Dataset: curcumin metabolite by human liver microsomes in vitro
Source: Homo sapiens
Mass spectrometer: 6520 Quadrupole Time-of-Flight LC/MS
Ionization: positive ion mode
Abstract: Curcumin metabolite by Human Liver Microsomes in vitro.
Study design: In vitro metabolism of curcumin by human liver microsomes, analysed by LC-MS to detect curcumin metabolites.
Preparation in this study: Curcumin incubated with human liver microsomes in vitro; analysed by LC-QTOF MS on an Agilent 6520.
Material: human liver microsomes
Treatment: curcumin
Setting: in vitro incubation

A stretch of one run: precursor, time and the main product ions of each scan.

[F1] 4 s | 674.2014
{"peakList": [[71.0841,40.5],[133.0864,35.3],[184.0713,100.0],[220.0010,36.4],[249.1241,38.7],[341.1004,31.0],[347.1359,40.1],[363.2786,38.6],[383.3162,36.4],[503.3040,37.2],[507.5328,31.8],[526.7333,33.0],[543.6219,31.4],[589.1046,56.4],[631.0482,36.9],[632.9547,34.2],[638.7026,61.2],[658.4584,49.0]]}

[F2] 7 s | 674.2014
{"peakList": [[176.1403,61.8],[177.1038,45.7],[185.0708,100.0],[306.1486,92.6],[349.1907,68.4],[416.7354,64.8],[463.1038,59.7],[474.2657,65.7],[551.7391,55.7],[565.0464,59.5],[571.7521,56.7],[592.0974,80.6],[595.2453,51.4],[599.0690,51.5],[600.6726,53.4],[631.0632,70.2],[635.1884,43.3],[660.3604,55.5]]}

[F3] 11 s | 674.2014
{"peakList": [[123.0728,45.4],[125.1310,34.4],[133.0814,100.0],[184.0735,54.6],[227.1174,50.9],[254.1767,29.5],[306.2089,32.3],[343.1081,28.9],[379.0563,26.0],[494.2031,35.7],[494.3478,26.6],[542.2098,44.2],[578.2040,32.1],[585.2477,26.9],[615.9792,29.6],[630.2607,30.1],[634.3598,35.8],[635.0956,30.7]]}

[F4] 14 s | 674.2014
{"peakList": [[162.1311,85.4],[184.0712,100.0],[187.0544,87.0],[195.0924,50.2],[208.0928,42.4],[321.1370,72.9],[328.8761,51.0],[328.9161,42.2],[351.2561,74.0],[371.9722,43.7],[382.3201,52.7],[424.7828,41.9],[484.2220,43.7],[507.2274,50.6],[536.1840,48.3],[587.0328,44.5],[593.1019,68.8],[594.3487,50.5]]}

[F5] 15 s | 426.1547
{"peakList": [[57.0679,14.4],[95.0794,8.7],[123.1108,11.9],[141.9655,9.1],[165.0866,14.0],[268.0328,10.0],[273.0017,10.8],[278.1079,10.4],[288.1316,9.6],[295.1897,11.6],[308.8248,9.1],[311.1620,100.0],[311.2333,12.1],[311.2741,9.3],[312.1690,13.6],[367.1902,11.0],[386.2128,9.0],[395.2071,13.6]]}

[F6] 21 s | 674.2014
{"peakList": [[86.0976,17.1],[104.1087,35.6],[184.0685,11.6],[226.9458,9.0],[249.0562,11.5],[280.0927,100.0],[281.0942,9.9],[334.9507,7.5],[406.0349,12.7],[499.0997,16.0],[528.2306,8.1],[538.1942,23.3],[539.2026,9.6],[595.1664,14.2],[596.1815,10.1],[606.1772,10.6],[606.2921,6.8],[630.2357,8.4]]}

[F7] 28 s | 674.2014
{"peakList": [[86.0963,100.0],[89.0606,35.1],[90.0535,17.4],[120.0743,22.9],[133.0881,20.0],[184.0679,20.0],[188.0719,29.8],[203.1339,22.6],[280.0941,52.8],[322.0747,19.0],[375.1613,22.8],[499.1022,88.7],[594.1451,20.2],[595.1683,99.9],[596.1778,29.2],[607.2449,26.1],[608.2545,22.2],[636.7783,19.9]]}

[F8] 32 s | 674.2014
{"peakList": [[86.0960,100.0],[129.1006,27.9],[141.1590,27.5],[155.0672,47.4],[177.0505,34.2],[184.0703,66.7],[199.0943,28.1],[201.1134,25.1],[203.1384,28.9],[280.0907,56.3],[322.0789,35.6],[498.0783,25.8],[499.0968,44.5],[500.1023,38.9],[595.1821,44.2],[660.9764,24.6],[666.8134,28.8],[667.0701,24.7]]}

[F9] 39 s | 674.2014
{"peakList": [[73.0620,9.3],[81.0319,5.1],[86.0973,7.9],[89.0602,6.2],[99.0459,6.0],[111.0470,6.7],[113.0582,6.0],[133.0884,6.3],[141.0581,5.1],[155.0698,100.0],[155.1807,4.5],[156.0745,10.6],[157.0747,6.9],[173.0779,19.2],[184.0738,6.8],[205.1068,16.7],[213.1082,13.3],[486.2710,4.3]]}

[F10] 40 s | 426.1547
{"peakList": [[111.0440,42.7],[121.1019,40.7],[135.0817,45.7],[137.0580,60.4],[145.0983,49.0],[155.0784,48.6],[159.1192,54.4],[185.1295,47.8],[213.1624,50.5],[253.1937,100.0],[307.2414,56.7],[311.1659,49.3],[319.2466,53.1],[335.2338,94.4],[337.2614,44.7],[353.2436,63.0],[410.2678,50.7],[412.2888,80.3]]}

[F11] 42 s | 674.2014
{"peakList": [[59.0540,5.0],[71.0475,4.0],[81.0335,4.6],[86.0951,15.0],[95.0490,4.0],[99.0424,5.3],[125.0598,3.8],[141.0546,8.2],[155.0691,100.0],[156.0732,6.7],[173.0789,15.4],[175.1293,4.9],[184.0748,13.1],[205.1071,18.5],[206.1224,4.8],[231.1171,4.1],[249.1328,6.0],[533.6749,5.0]]}

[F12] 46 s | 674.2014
{"peakList": [[87.0434,17.7],[99.0420,16.7],[104.1022,12.9],[117.0870,12.0],[129.0521,10.4],[133.0893,12.6],[141.0558,11.2],[155.0699,100.0],[156.0650,11.4],[157.0805,12.5],[173.0796,27.3],[177.0573,12.6],[184.0747,29.3],[187.0931,16.2],[205.1017,26.3],[213.1049,10.4],[249.1308,10.9],[671.7975,13.3]]}

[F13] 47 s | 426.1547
{"peakList": [[86.0967,39.6],[95.0469,46.1],[95.0837,45.1],[101.0605,42.4],[111.0406,40.9],[123.0448,100.0],[137.0594,66.2],[149.0608,74.7],[155.0685,53.3],[255.1264,38.9],[309.1249,37.2],[311.1566,59.0],[312.1634,39.3],[335.2302,40.6],[355.2611,94.9],[356.2715,56.8],[369.1919,36.2],[410.2748,43.9]]}

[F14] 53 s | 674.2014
{"peakList": [[86.0946,62.5],[133.0877,30.3],[137.0526,25.6],[155.0697,100.0],[173.1201,30.1],[177.0507,35.5],[184.0672,62.7],[192.0615,29.0],[199.0958,25.4],[209.0919,49.3],[213.1193,29.0],[257.1560,24.6],[258.1638,27.5],[349.9817,25.4],[430.2951,24.5],[504.2606,36.0],[512.7349,61.2],[520.2173,56.1]]}

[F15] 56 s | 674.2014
{"peakList": [[86.0633,30.1],[86.0950,43.5],[125.0552,30.2],[139.0684,36.1],[175.1066,51.5],[177.0513,34.5],[184.0712,100.0],[193.0768,48.0],[199.0992,49.5],[199.1441,48.7],[252.1069,44.5],[367.1189,29.9],[394.9918,35.2],[434.7538,41.4],[470.2933,29.0],[587.8541,29.3],[614.2261,31.3],[615.6446,34.2]]}

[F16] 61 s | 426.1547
{"peakList": [[57.0687,8.9],[59.0600,17.5],[71.0837,12.1],[97.0637,9.3],[123.1200,9.4],[133.0838,14.7],[137.0612,10.7],[149.0602,8.9],[161.1263,9.2],[163.0741,10.8],[166.0658,9.3],[213.1598,12.7],[311.1640,15.3],[337.2528,31.6],[338.0569,10.5],[355.2609,100.0],[356.2594,12.8],[373.2668,23.6]]}

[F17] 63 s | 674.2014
{"peakList": [[59.0479,79.2],[103.0386,39.9],[155.0747,100.0],[177.0556,36.5],[184.0760,52.7],[263.1026,45.9],[340.0620,34.9],[367.1866,39.8],[447.2527,70.5],[513.2340,37.5],[521.3638,50.7],[526.9012,34.7],[563.7855,40.5],[590.8209,35.4],[593.2652,34.9],[617.7415,42.5],[634.0544,33.8],[646.5555,48.4]]}

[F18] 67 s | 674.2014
{"peakList": [[86.0938,28.0],[87.0515,29.1],[95.0446,22.0],[184.0697,100.0],[289.1807,31.2],[317.0679,25.8],[327.2009,21.4],[350.7012,23.2],[372.1514,26.1],[384.3334,22.1],[453.3316,23.4],[472.2646,22.6],[511.3131,24.8],[532.6127,34.8],[585.9363,26.3],[623.1238,23.2],[625.3973,22.3],[633.0749,22.9]]}

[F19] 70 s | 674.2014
{"peakList": [[86.0556,80.6],[101.0592,67.6],[125.0570,58.1],[133.0958,79.2],[141.1578,63.6],[161.1164,55.6],[208.0837,59.7],[251.1805,55.9],[253.1390,60.3],[288.1202,58.1],[329.1529,59.4],[432.7733,100.0],[535.2114,60.9],[548.9991,63.8],[554.7424,61.6],[560.0854,68.4],[601.8999,56.2],[631.6884,67.9]]}

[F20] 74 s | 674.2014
{"peakList": [[70.0658,20.6],[133.0813,25.4],[147.0809,20.3],[155.0667,47.8],[184.0745,100.0],[315.2166,15.6],[416.8999,22.4],[472.7097,18.8],[495.3783,17.2],[502.3621,16.9],[543.1540,16.3],[545.3070,18.0],[610.3512,15.8],[617.0372,20.0],[628.0519,25.0],[636.2264,19.7],[659.2557,20.6],[666.3198,25.8]]}

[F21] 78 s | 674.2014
{"peakList": [[86.0987,39.9],[106.0477,39.8],[130.0670,44.5],[155.0646,74.9],[184.0703,100.0],[185.0829,36.1],[235.1293,41.6],[275.1922,51.9],[325.2380,37.0],[358.1121,36.1],[397.0699,39.8],[435.8511,41.6],[461.1014,32.6],[475.0279,36.1],[487.2613,47.1],[526.2253,38.9],[564.8607,35.3],[640.4862,34.9]]}

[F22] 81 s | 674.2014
{"peakList": [[88.0523,46.1],[111.0465,50.8],[117.0877,54.3],[143.0749,46.5],[155.0695,80.9],[168.1019,49.9],[173.0809,44.2],[184.0733,88.8],[199.1073,62.0],[221.0815,40.6],[226.7801,100.0],[428.1583,43.4],[437.2394,38.9],[443.2526,38.8],[459.7585,61.6],[495.6881,54.8],[603.9324,41.8],[649.7518,44.9]]}

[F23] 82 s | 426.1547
{"peakList": [[59.0559,54.8],[60.0809,51.8],[74.0940,47.1],[83.0816,50.4],[86.0964,51.4],[101.0575,86.2],[107.0499,46.8],[109.0944,55.8],[135.0743,90.9],[154.9547,44.4],[158.0721,45.7],[163.0736,59.4],[173.0913,44.4],[184.0721,55.9],[223.2052,62.0],[269.2079,66.6],[311.1672,100.0],[313.1597,58.4]]}

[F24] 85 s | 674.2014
{"peakList": [[89.0578,41.0],[99.0750,30.1],[155.0699,71.3],[184.0743,100.0],[205.0775,30.5],[249.1379,32.1],[299.1546,28.2],[358.2284,29.1],[392.1978,28.9],[495.7007,32.3],[562.2731,38.4],[597.5680,28.4],[600.4711,46.3],[601.1768,30.3],[636.0502,30.0],[645.2469,39.7],[655.1345,35.9],[660.9385,29.7]]}

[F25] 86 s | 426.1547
{"peakList": [[74.0958,38.0],[83.0471,43.4],[85.1012,44.7],[86.0922,88.4],[96.0812,38.7],[109.1040,57.9],[153.0441,45.5],[155.0733,39.5],[163.0702,39.4],[199.0370,43.0],[219.1759,44.0],[297.1571,39.1],[311.1648,100.0],[312.1606,68.8],[341.2655,38.2],[367.2372,36.9],[368.1559,44.2],[409.2708,37.3]]}

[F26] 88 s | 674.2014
{"peakList": [[59.0455,63.5],[83.0827,63.2],[107.0485,54.8],[143.0715,70.4],[184.0681,65.7],[193.0728,50.3],[204.2448,53.4],[247.1430,54.6],[275.1207,72.1],[335.1311,100.0],[402.1606,68.9],[436.3360,61.2],[551.2626,63.9],[599.7106,87.0],[616.0850,52.7],[624.1968,58.3],[641.1276,77.2],[649.2524,58.7]]}

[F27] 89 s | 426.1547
{"peakList": [[57.0701,78.2],[71.0871,47.7],[74.0908,92.9],[84.0777,69.9],[86.0964,65.3],[97.0608,45.3],[107.0528,54.0],[157.0792,47.7],[162.9875,44.3],[183.0570,47.5],[214.1059,53.1],[255.1125,52.2],[311.1703,100.0],[312.1576,69.6],[355.2620,63.6],[367.2838,44.9],[411.2773,47.1],[426.1577,53.0]]}

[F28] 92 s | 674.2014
{"peakList": [[101.0600,36.4],[109.0987,46.6],[127.0697,66.9],[179.1073,39.3],[184.0648,98.3],[286.2113,37.2],[296.1272,42.2],[314.8564,37.2],[345.2384,43.3],[377.2127,100.0],[398.7469,49.2],[425.1661,41.5],[484.0919,45.6],[606.0600,72.5],[647.9266,54.4],[658.1237,44.0],[660.1856,43.6],[670.0604,41.1]]}

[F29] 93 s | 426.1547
{"peakList": [[71.0788,4.3],[74.0962,4.0],[95.0843,4.1],[101.0592,5.4],[113.0927,4.3],[135.1118,4.6],[145.1004,4.3],[149.1292,4.2],[213.1622,5.7],[247.1620,4.1],[311.1652,6.3],[355.2632,100.0],[356.2652,37.9],[357.2695,7.7],[373.2704,45.3],[373.3388,9.2],[374.2714,17.1],[426.1510,5.5]]}

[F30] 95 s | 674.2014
{"peakList": [[86.0921,29.2],[173.0774,28.1],[184.0731,60.7],[203.1401,44.6],[267.1166,100.0],[267.1487,91.4],[275.2578,39.0],[308.0887,27.9],[355.2662,32.1],[536.5566,27.6],[587.1465,29.2],[599.4869,36.9],[630.2179,28.5],[635.2324,43.4],[641.3222,30.2],[647.7966,36.0],[653.7906,39.8],[661.1987,28.5]]}

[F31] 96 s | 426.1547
{"peakList": [[213.1630,2.3],[245.1525,3.5],[319.2423,3.2],[337.2518,6.3],[355.2626,100.0],[356.2658,29.8],[357.2690,4.2],[373.2734,23.5],[374.2755,7.6]]}

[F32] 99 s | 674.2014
{"peakList": [[59.0500,47.8],[83.0799,43.1],[147.1125,46.8],[177.0567,38.0],[177.0844,50.5],[184.0705,64.0],[208.0380,43.3],[265.1107,40.1],[267.0699,38.7],[267.1400,52.6],[269.1213,57.2],[269.1655,41.2],[355.2584,94.0],[373.2664,52.7],[431.2705,100.0],[635.1622,38.8],[657.4703,42.4],[659.3757,46.2]]}

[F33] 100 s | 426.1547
{"peakList": [[213.1622,2.4],[245.1532,3.7],[319.2408,3.5],[337.2515,5.7],[355.2630,100.0],[356.2657,29.0],[357.2682,4.1],[373.2728,21.6],[374.2763,6.6]]}

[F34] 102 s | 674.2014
{"peakList": [[85.0268,55.2],[86.0977,54.0],[118.0902,57.5],[184.0683,100.0],[215.1174,58.3],[253.1338,50.4],[265.1487,54.5],[267.1155,90.5],[370.2319,60.7],[377.2081,43.5],[421.2278,44.1],[470.7185,73.4],[471.7176,49.0],[472.2359,52.4],[542.6688,64.8],[657.2067,46.2],[663.7851,79.4],[671.3606,76.4]]}

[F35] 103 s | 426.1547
{"peakList": [[213.1625,2.4],[227.1441,2.2],[241.1928,2.0],[245.1526,3.7],[319.2411,3.2],[337.2509,6.2],[355.2621,100.0],[356.2651,30.5],[357.2697,4.3],[373.2721,22.6],[374.2751,7.3]]}

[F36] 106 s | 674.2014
{"peakList": [[89.0631,60.9],[108.0375,74.2],[182.0871,68.7],[184.0655,93.4],[253.1212,56.8],[267.1648,95.6],[291.1600,100.0],[302.2103,58.6],[353.2673,77.8],[403.2048,71.1],[410.1629,73.0],[471.1138,63.3],[575.9893,57.8],[614.5427,60.5],[617.2960,56.4],[630.2855,86.0],[638.2065,79.0],[657.3972,70.5]]}

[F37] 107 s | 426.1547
{"peakList": [[213.1626,2.6],[227.1511,3.3],[245.1524,4.0],[311.1671,2.1],[319.2410,3.0],[337.2536,5.6],[338.2585,2.0],[355.2628,100.0],[355.4229,3.1],[356.2661,27.6],[357.2662,4.5],[373.2740,23.7],[374.2776,6.0]]}

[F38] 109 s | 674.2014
{"peakList": [[85.0286,38.8],[123.0833,41.5],[154.0842,38.6],[184.0714,100.0],[231.1243,46.9],[265.1638,42.6],[270.1671,46.4],[287.2200,45.7],[313.1436,50.2],[369.3699,38.5],[377.0085,50.3],[409.1526,51.6],[546.8979,66.1],[568.1817,41.8],[604.0334,37.5],[620.6306,39.2],[635.2552,43.4],[646.7329,65.0]]}

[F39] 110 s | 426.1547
{"peakList": [[105.0699,3.4],[121.1062,2.8],[133.0952,2.6],[175.1418,3.0],[181.0900,2.6],[209.1243,3.3],[213.1615,3.0],[245.1546,2.9],[247.1619,2.7],[311.1678,3.4],[319.2409,4.3],[337.2535,5.8],[355.2622,100.0],[355.4264,3.7],[356.2639,30.1],[357.2649,6.4],[373.2729,27.5],[374.2762,8.6]]}

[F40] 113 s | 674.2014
{"peakList": [[68.9944,20.4],[72.0848,22.6],[102.0698,58.9],[133.0835,23.0],[137.0929,30.3],[155.0667,22.5],[184.0691,100.0],[189.1612,26.3],[199.1026,21.1],[199.1375,22.9],[288.2629,31.3],[291.2201,22.6],[347.1286,20.8],[409.1642,49.2],[630.1423,25.2],[630.2211,21.0],[657.3088,22.3],[660.1566,33.7]]}

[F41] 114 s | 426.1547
{"peakList": [[74.0571,3.1],[85.0632,3.6],[85.0981,3.8],[105.0693,14.0],[123.0425,4.4],[186.1310,3.2],[209.1278,6.4],[273.1693,2.9],[311.1580,7.2],[320.2372,5.4],[337.2498,8.5],[355.2601,100.0],[356.2662,22.9],[357.2785,3.5],[373.2773,17.4],[374.2800,4.4],[375.2819,3.2],[387.0895,2.8]]}

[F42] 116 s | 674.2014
{"peakList": [[59.0467,12.8],[85.0959,11.8],[99.0405,15.7],[119.0846,12.0],[133.0820,18.9],[141.0449,22.0],[171.1354,17.3],[184.0711,27.5],[226.8873,13.6],[266.0954,15.2],[284.1221,12.7],[288.2570,100.0],[313.1070,15.1],[357.1925,12.3],[389.2348,13.5],[409.1664,30.7],[580.7615,14.6],[629.3010,21.1]]}

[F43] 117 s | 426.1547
{"peakList": [[71.0833,5.0],[74.0934,4.3],[101.0567,4.4],[105.0701,26.6],[113.0393,5.0],[125.0431,4.9],[149.0833,4.4],[213.1609,5.9],[245.1498,5.0],[297.2015,4.2],[311.1648,11.1],[337.2453,7.6],[355.2621,100.0],[355.3682,5.3],[356.2610,16.2],[373.2729,20.7],[385.1729,4.4],[386.2609,4.6]]}

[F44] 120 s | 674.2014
{"peakList": [[72.0807,46.5],[86.1003,46.4],[89.0565,66.9],[149.1360,70.1],[171.1338,34.6],[173.0732,40.6],[179.0330,32.9],[179.1094,51.8],[184.0716,100.0],[205.0883,44.8],[222.0796,43.6],[265.0956,44.7],[405.2661,35.8],[415.1148,55.9],[582.2895,52.6],[590.9335,54.1],[657.3511,67.0],[660.3024,35.9]]}

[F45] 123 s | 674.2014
{"peakList": [[83.0869,41.1],[87.0423,43.7],[89.0558,63.8],[124.0753,54.8],[133.0883,53.2],[184.0725,100.0],[187.1387,36.9],[215.1283,37.3],[239.1719,38.2],[333.1210,49.7],[383.1956,49.0],[445.2834,42.3],[533.0786,39.3],[541.0891,43.2],[542.5672,41.7],[561.2090,46.9],[564.8439,40.0],[615.4089,38.4]]}

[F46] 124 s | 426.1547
{"peakList": [[93.0739,13.2],[95.0874,11.3],[140.0770,11.3],[141.1044,11.8],[161.1268,10.5],[187.1017,10.8],[195.0057,10.1],[209.1057,9.8],[217.0888,9.4],[254.8239,9.1],[311.1637,33.1],[319.2383,12.1],[355.2653,100.0],[356.2708,23.4],[366.2143,10.1],[369.2446,21.6],[373.2778,15.5],[385.1977,10.0]]}

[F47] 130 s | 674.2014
{"peakList": [[60.0407,37.6],[61.0638,36.7],[86.0540,63.7],[87.1028,42.0],[105.0749,41.7],[121.0956,43.2],[172.1229,50.2],[177.1083,36.6],[179.1051,44.9],[184.0717,100.0],[239.1552,47.9],[333.1560,39.0],[540.4294,39.4],[596.0596,57.1],[597.7262,54.8],[626.7176,40.5],[629.9621,37.9],[654.7289,37.8]]}

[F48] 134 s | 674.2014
{"peakList": [[89.0540,43.4],[184.0744,100.0],[231.1013,36.4],[233.1659,47.6],[242.1468,28.7],[245.1358,35.9],[251.2051,31.8],[254.0869,38.9],[351.2149,46.2],[421.2852,36.8],[465.3580,31.7],[546.3159,31.9],[549.2914,30.5],[562.3293,30.2],[571.0127,37.5],[637.1696,28.9],[655.7385,27.5],[668.3016,63.1]]}

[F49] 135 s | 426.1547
{"peakList": [[55.0539,92.2],[101.0646,61.3],[123.0393,59.2],[139.0700,58.6],[149.1410,45.9],[151.1446,53.5],[161.0308,46.4],[161.1261,45.6],[269.1371,45.2],[311.1576,46.1],[315.1204,49.7],[319.2130,54.3],[355.2674,100.0],[356.2608,53.5],[370.9843,48.9],[373.2775,97.9],[387.1882,50.2],[409.1819,42.8]]}

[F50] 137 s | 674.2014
{"peakList": [[57.0322,65.9],[86.0999,71.8],[113.0566,71.3],[155.0752,82.3],[164.1495,60.8],[169.1179,55.8],[177.1103,47.7],[184.0651,76.1],[479.0281,48.8],[499.1425,59.4],[525.2179,53.6],[611.6038,62.7],[617.3947,76.9],[635.1570,49.1],[639.3175,100.0],[640.3878,86.7],[647.2469,85.1],[653.8214,47.6]]}

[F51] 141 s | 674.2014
{"peakList": [[81.0704,72.7],[83.0812,60.5],[87.1016,93.5],[90.9821,65.1],[97.0660,75.8],[124.0840,81.1],[127.0374,57.2],[133.0875,73.7],[142.0935,100.0],[145.0871,84.9],[153.0932,75.3],[155.0712,67.1],[184.0737,98.9],[350.3443,55.8],[515.9384,87.7],[593.1531,74.0],[631.0748,64.3],[642.7215,60.5]]}

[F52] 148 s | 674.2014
{"peakList": [[86.0935,87.1],[89.0571,65.3],[111.1088,60.2],[155.0671,45.6],[184.0699,81.4],[197.0345,83.3],[326.1564,56.6],[329.1633,53.1],[330.1819,55.5],[391.2770,48.1],[457.3237,68.2],[510.9275,52.9],[565.6483,56.7],[569.8068,47.6],[577.8907,100.0],[613.1139,59.4],[632.2866,49.6],[639.3043,48.3]]}

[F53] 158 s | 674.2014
{"peakList": [[83.0449,84.6],[85.1043,55.4],[89.0586,59.1],[154.1214,58.7],[155.0616,80.7],[184.0721,76.4],[221.1342,59.2],[254.1367,100.0],[287.1333,50.9],[305.1240,52.7],[512.7067,62.3],[530.2113,67.7],[534.2335,55.0],[540.4257,51.7],[570.4618,52.3],[571.7451,68.8],[608.3561,60.7],[643.2932,61.2]]}

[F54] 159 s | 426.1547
{"peakList": [[59.0590,43.8],[86.0968,100.0],[93.0681,37.9],[95.0872,56.4],[121.0644,84.4],[121.0932,37.9],[123.0786,49.6],[185.1192,56.1],[190.1676,38.7],[202.0077,40.9],[219.0499,39.0],[251.1749,46.7],[311.1576,80.1],[312.1746,38.9],[321.1334,36.8],[340.0659,38.8],[355.2642,64.4],[383.3279,38.3]]}

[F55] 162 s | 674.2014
{"peakList": [[59.0564,58.0],[76.0723,49.5],[86.0918,63.0],[87.0464,48.7],[128.0844,52.6],[133.0811,100.0],[155.0654,47.5],[184.0746,94.2],[191.0630,63.8],[243.1027,54.6],[372.1899,42.0],[435.2543,68.4],[577.0956,47.4],[577.1750,56.8],[581.2225,70.5],[596.7137,42.1],[619.1310,52.5],[631.2134,52.6]]}

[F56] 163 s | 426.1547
{"peakList": [[57.0715,100.0],[58.0741,35.7],[59.0514,44.8],[69.0681,56.0],[86.0940,36.5],[107.0810,56.0],[196.0215,49.9],[237.1058,43.9],[271.1271,51.5],[273.0229,38.7],[297.1829,37.8],[304.1401,32.3],[311.1628,85.6],[312.1713,72.7],[314.2263,65.3],[319.1838,45.8],[355.2593,54.6],[407.0881,42.0]]}

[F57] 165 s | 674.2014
{"peakList": [[57.0651,40.3],[125.0571,33.2],[184.0751,100.0],[184.1096,42.8],[188.0719,34.6],[241.0500,58.5],[253.0811,31.9],[268.0536,31.0],[317.1725,33.0],[381.1752,31.8],[395.6783,40.9],[419.2584,30.5],[478.1115,30.0],[571.0605,30.8],[571.3983,31.5],[581.1064,30.4],[595.1552,33.0],[604.3588,33.8]]}

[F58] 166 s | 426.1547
{"peakList": [[86.0958,97.1],[97.1021,45.1],[109.1027,75.8],[121.1015,65.3],[163.0190,54.8],[165.0738,39.5],[179.1762,37.7],[182.9234,41.4],[184.0684,79.3],[222.0255,39.9],[222.0714,56.9],[311.1805,57.9],[345.0644,45.5],[353.2193,38.0],[381.2242,42.0],[382.0786,43.0],[383.2678,100.0],[391.3060,51.3]]}

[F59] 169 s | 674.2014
{"peakList": [[60.0514,100.0],[85.0222,71.4],[89.0609,49.7],[184.0702,75.9],[299.1638,55.4],[332.1786,61.6],[335.2130,89.5],[401.2686,54.9],[469.0070,52.6],[470.1825,54.5],[475.7352,65.8],[489.1489,69.9],[514.7444,56.2],[551.6653,54.2],[553.3059,58.1],[565.2524,61.1],[586.7972,57.5],[638.2358,92.1]]}

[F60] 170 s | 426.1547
{"peakList": [[55.0182,100.0],[57.0680,77.4],[60.0561,59.0],[69.0672,55.1],[86.0980,53.9],[109.0761,76.7],[153.0891,75.1],[155.0680,71.5],[167.1358,64.7],[178.9968,53.9],[179.0966,81.2],[183.1756,54.7],[187.1410,71.5],[295.1974,59.8],[309.2409,56.4],[311.1715,54.4],[365.2249,65.4],[385.1666,97.8]]}

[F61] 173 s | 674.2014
{"peakList": [[73.0627,66.3],[141.1626,45.0],[177.1024,73.0],[184.0781,100.0],[291.1211,52.1],[309.1679,40.9],[389.0659,83.4],[495.1807,50.3],[496.6829,64.8],[518.2943,48.2],[526.3105,46.2],[539.6870,44.8],[559.5168,42.5],[567.3086,46.4],[588.0958,53.6],[604.3960,53.7],[608.9486,80.9],[640.3200,40.8]]}

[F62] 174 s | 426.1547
{"peakList": [[79.0525,54.2],[89.0591,84.8],[95.0480,53.9],[131.0898,40.6],[133.0799,42.7],[136.1153,100.0],[137.0914,62.6],[155.0034,45.2],[177.1233,56.2],[182.9780,57.8],[200.8717,58.2],[221.0797,50.0],[238.0586,45.1],[256.1537,49.1],[295.1789,42.4],[311.1751,70.8],[319.1865,69.6],[411.2800,50.7]]}

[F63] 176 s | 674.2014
{"peakList": [[72.0806,39.6],[89.0611,100.0],[123.1098,74.5],[155.0669,54.3],[184.0686,34.9],[262.2476,44.1],[283.2588,50.3],[308.2563,39.3],[384.1360,37.1],[500.2020,63.3],[516.7407,39.5],[526.7976,44.2],[531.1270,38.2],[621.7526,52.4],[636.1534,39.6],[638.8431,33.9],[656.1686,50.1],[667.9558,90.6]]}

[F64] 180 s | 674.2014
{"peakList": [[71.0468,85.5],[98.0919,80.1],[117.0471,51.4],[122.1003,42.0],[154.0557,47.6],[171.0994,61.7],[184.0744,99.8],[225.0594,68.8],[339.8539,43.8],[369.1100,81.0],[487.0155,60.6],[503.3730,100.0],[525.1755,39.9],[532.7197,49.7],[575.3790,52.4],[593.2293,41.7],[611.2228,62.5],[612.8444,56.7]]}

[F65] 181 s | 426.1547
{"peakList": [[59.0594,77.2],[80.0228,55.6],[83.0495,73.4],[86.0937,53.8],[119.0825,88.5],[124.0797,69.5],[127.0793,50.5],[133.0956,74.5],[141.0620,69.4],[202.9229,62.5],[210.1587,62.4],[252.0520,54.8],[267.1711,66.7],[311.1601,66.8],[366.1916,69.2],[371.1176,55.5],[393.2761,100.0],[411.2753,72.8]]}

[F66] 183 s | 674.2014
{"peakList": [[117.0557,49.1],[123.0323,35.6],[123.0761,38.7],[184.0690,100.0],[207.1037,40.1],[219.2046,49.4],[232.1201,45.2],[265.0996,44.0],[280.0616,37.9],[335.1862,35.5],[342.8411,35.8],[351.1284,35.1],[385.0961,40.3],[431.2344,47.0],[600.3895,39.5],[600.4441,35.1],[602.2474,43.8],[652.3201,35.1]]}

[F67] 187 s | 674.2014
{"peakList": [[57.0330,61.0],[127.1052,63.9],[162.0869,74.1],[175.1575,52.9],[184.0672,100.0],[187.1452,71.7],[252.1094,50.7],[277.1078,57.5],[284.0073,59.9],[309.1217,51.0],[362.2270,52.7],[527.0027,52.8],[547.0254,56.2],[597.2001,50.2],[598.7585,58.1],[615.2623,66.8],[628.1528,52.9],[658.5878,75.3]]}

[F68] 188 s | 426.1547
{"peakList": [[59.0562,64.9],[86.0963,100.0],[97.0978,61.8],[109.0987,68.6],[114.8976,58.5],[134.9957,67.0],[143.1114,76.3],[191.1759,96.2],[196.0945,76.4],[211.0280,76.1],[249.1598,69.9],[268.0616,65.4],[295.0936,63.3],[311.1680,62.7],[341.1924,77.9],[354.2133,66.4],[375.0403,65.2],[383.1959,53.8]]}

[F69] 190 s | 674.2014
{"peakList": [[86.0911,51.5],[117.0558,75.9],[117.0956,70.3],[143.0739,55.7],[184.0729,74.8],[203.1351,49.3],[209.0682,62.9],[275.2067,57.5],[367.2431,50.4],[437.2038,71.6],[493.2998,95.5],[516.2003,100.0],[575.7291,66.8],[580.0662,50.6],[629.3221,50.2],[633.8277,53.3],[660.4809,72.6],[668.3298,50.5]]}

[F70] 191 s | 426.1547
{"peakList": [[69.0757,55.8],[83.0801,100.0],[133.0090,85.5],[149.0734,70.0],[161.0274,56.2],[163.0237,55.3],[211.1470,53.6],[243.0791,49.0],[261.0298,61.0],[281.2221,68.8],[283.1613,51.4],[311.1689,60.9],[319.1989,51.4],[326.9242,72.7],[350.8142,59.2],[357.0486,63.4],[375.2013,52.8],[381.2131,61.2]]}

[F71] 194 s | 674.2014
{"peakList": [[74.0713,44.3],[104.1095,67.1],[175.0910,100.0],[175.1178,46.8],[184.0802,49.6],[256.0677,41.8],[317.1281,68.1],[327.1326,54.6],[403.2994,82.1],[479.1620,43.9],[494.2863,43.6],[494.5183,44.7],[527.8811,45.7],[535.2784,44.0],[561.1655,38.4],[616.8549,59.3],[625.7018,43.7],[625.9798,54.9]]}

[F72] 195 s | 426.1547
{"peakList": [[55.0513,62.0],[57.0726,100.0],[110.0664,82.8],[111.1204,73.5],[120.0871,59.1],[149.0597,62.0],[151.1474,60.4],[163.1450,62.3],[165.1235,63.6],[183.0502,83.2],[239.2326,55.8],[241.1662,82.0],[295.2940,57.1],[328.8075,92.2],[333.1502,61.8],[355.1446,57.1],[355.2360,75.6],[366.8674,62.1]]}

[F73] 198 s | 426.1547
{"peakList": [[59.0609,80.2],[89.0558,55.0],[109.0662,55.8],[109.0975,78.1],[111.0750,78.4],[123.1168,46.0],[137.1328,47.1],[137.9577,49.9],[157.0781,54.8],[181.0887,52.0],[249.1625,47.6],[263.9319,46.4],[295.1947,45.8],[311.1584,100.0],[319.2492,45.9],[349.1583,58.1],[350.0622,65.3],[369.2352,65.4]]}

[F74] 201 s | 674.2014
{"peakList": [[133.0825,46.0],[162.0679,53.2],[162.0921,39.9],[169.0768,29.5],[184.0717,100.0],[196.0998,39.4],[213.1043,30.5],[277.1683,43.4],[289.1533,37.0],[291.1237,36.7],[352.0828,36.7],[375.1990,33.7],[409.1620,43.0],[437.1914,45.9],[537.9828,33.1],[543.2016,37.0],[589.9689,52.3],[667.7805,59.8]]}
